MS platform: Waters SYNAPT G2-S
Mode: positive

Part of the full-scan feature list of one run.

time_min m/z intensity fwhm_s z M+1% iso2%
21.51 467.8015 2.3e2 41 - - -
21.51 370.8775 2.3e2 25 - - -
21.51 365.8241 2.2e2 49 - - -
21.58 399.8001 8.1e2 245 - - -
21.58 407.8260 6.1e2 64 - - -
21.58 435.7807 3.3e2 43 - - -
21.58 409.7874 3.1e2 33 - - -
21.58 361.8116 3.0e2 61 - - -
21.58 234.9038 2.3e2 25 - - -
21.58 398.7894 2.1e2 59 - - -
21.64 362.9252 6.0e2 48 - - -
21.64 311.8323 5.0e2 43 - - -
21.64 304.8936 4.4e2 80 - - -
21.64 394.7872 4.2e2 48 - - -
21.64 280.8666 3.8e2 31 - - -
21.64 264.8643 3.0e2 20 - - -
21.64 363.8273 2.9e2 31 - - -
21.64 399.8305 2.9e2 36 - - -
21.64 309.9331 2.7e2 41 - - -
21.64 362.8166 2.6e2 40 - - -
21.64 520.2708 2.5e2 31 - - -
21.70 412.8012 4.5e2 48 - - -
21.70 246.8600 4.5e2 28 - - -
21.70 327.8348 4.2e2 52 - - -
21.70 395.8263 4.1e2 31 - - -
21.70 254.9015 3.6e2 36 - - -
21.70 241.8915 2.8e2 52 - - -
21.70 445.8055 2.5e2 40 - - -
21.78 370.8365 5.6e2 48 - - -
21.78 258.8838 4.6e2 25 - - -
21.78 320.8624 3.6e2 80 - - -
21.78 422.7915 3.5e2 28 - - -
21.78 319.8171 3.0e2 61 - - -
21.78 411.8151 2.7e2 48 - - -
21.78 386.8013 2.7e2 49 - - -
21.84 307.8572 1.2e3 36 - - -
21.84 325.8356 6.7e2 140 - - -
21.84 314.8795 5.4e2 25 - - -
21.84 347.8127 5.0e2 108 - - -
21.84 357.8468 4.8e2 31 - - -
21.84 206.9016 3.8e2 31 - - -
21.84 302.8184 3.0e2 31 - - -
21.91 318.8577 8.2e2 187 - - -
21.91 470.7987 7.6e2 80 - - -
21.91 296.9063 6.4e2 52 - - -
21.91 324.8365 5.3e2 40 - - -
21.91 397.8333 4.9e2 31 - - -
21.91 343.8321 3.6e2 87 - - -
21.91 453.7870 3.5e2 67 - - -
21.91 408.8252 2.5e2 20 - - -
21.97 360.8853 7.9e2 244 - - -
21.97 311.8354 6.0e2 31 - - -
21.97 408.7914 3.9e2 28 - - -
21.97 417.7782 3.6e2 43 - - -
21.97 194.9351 3.0e2 84 - - -
21.97 260.8908 2.7e2 28 - - -
21.97 310.8590 2.3e2 23 - - -
22.05 576.2290 4.7e2 61 - - -
22.05 447.7781 4.2e2 28 - - -
22.05 375.8180 4.1e2 84 - - -
22.05 371.8224 3.7e2 56 - - -
22.05 475.8078 3.6e2 48 - - -
22.05 402.7737 3.1e2 44 - - -
22.05 579.7320 1.7e2 33 - - -
22.11 347.8471 9.3e2 59 - - -
22.11 247.8926 5.9e2 36 - - -
22.11 407.7846 4.8e2 51 - - -
22.11 257.1447 4.6e2 28 - - -
22.11 246.8633 4.6e2 48 - - -
22.11 290.8633 4.5e2 23 - - -
22.11 309.8510 4.3e2 71 - - -
22.11 308.8584 4.1e2 56 - - -
22.11 411.7584 3.6e2 107 - - -
22.11 463.7784 3.1e2 40 - - -
22.11 380.8285 2.7e2 95 - - -
22.11 461.7658 2.3e2 43 - - -
22.11 280.8337 2.0e2 51 - - -
22.11 490.7778 1.9e2 40 - - -
22.16 262.8606 1.3e3 107 - - -
22.16 224.9106 1.2e3 95 - - -
22.16 309.8636 8.2e2 43 - - -
22.16 301.8434 7.9e2 44 - - -
22.16 241.8818 7.1e2 40 - - -
22.16 269.9095 5.9e2 136 - - -
22.16 245.8906 4.9e2 64 - - -
22.16 340.8381 4.2e2 36 - - -
22.16 438.8257 3.5e2 67 - - -
22.16 412.7599 3.3e2 56 - - -
22.24 217.8596 7.6e2 79 - - -
22.24 354.8666 4.2e2 136 - - -
22.24 467.7869 3.7e2 28 - - -
22.24 417.8103 2.6e2 48 - - -
22.24 377.8528 2.3e2 72 - - -
22.24 287.9189 2.3e2 36 - - -
22.24 345.8202 1.9e2 28 - - -
22.30 367.8368 7.8e2 56 - - -
22.30 267.8799 5.9e2 48 - - -
22.30 345.8556 5.5e2 28 - - -
22.30 447.8090 5.0e2 128 - - -
22.30 230.9281 4.6e2 41 - - -
